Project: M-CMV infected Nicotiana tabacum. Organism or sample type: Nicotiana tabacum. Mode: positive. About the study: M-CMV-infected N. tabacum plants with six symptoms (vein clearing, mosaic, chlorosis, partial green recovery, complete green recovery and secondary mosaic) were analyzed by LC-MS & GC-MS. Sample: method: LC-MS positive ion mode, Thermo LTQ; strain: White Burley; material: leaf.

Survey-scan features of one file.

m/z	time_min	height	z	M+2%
572.7	0.63	5.2e4	-	-
490.8	0.63	3.6e4	-	-
656.8	0.63	3.5e4	-	-
740.6	0.63	3.4e4	1	-
672.7	0.63	3.2e4	1	-
506.8	0.63	3.1e4	-	-
634.7	0.63	2.7e4	1	-
742.6	0.63	2.4e4	-	-
590.8	0.63	2.3e4	-	-
744.4	0.63	1.9e4	-	-
826.8	0.63	1.5e4	1	-
908.7	0.63	1.5e4	-	-
892.7	0.63	1.5e4	1	-
804.8	0.63	1.5e4	1	-
724.8	0.63	1.4e4	-	-
383.0	0.63	1.4e4	-	-
732.1	0.63	1.4e4	-	-
636.8	0.63	1.3e4	-	-
904.9	0.63	1.2e4	-	-
756.7	0.63	3.1e4	-	-
716.6	0.63	3.1e4	-	-
297.0	0.63	2.9e4	-	-
658.8	0.63	2.7e4	-	-
548.8	0.63	2.7e4	-	-
824.7	0.63	2.7e4	-	-
213.0	0.63	2.5e4	-	-
840.7	0.63	2.4e4	-	-
758.6	0.63	2.4e4	-	-
594.7	0.63	2.3e4	-	-
632.8	0.63	2.3e4	-	-
674.7	0.63	2.3e4	1	-
842.7	0.63	1.8e4	1	-
762.6	0.63	1.8e4	-	-
938.6	0.63	1.8e4	1	-
930.7	0.63	1.7e4	1	-
946.7	0.63	1.6e4	-	-
760.7	0.63	1.5e4	-	-
624.8	0.63	1.5e4	-	-
678.8	0.63	1.4e4	-	-
640.8	0.63	1.4e4	-	-
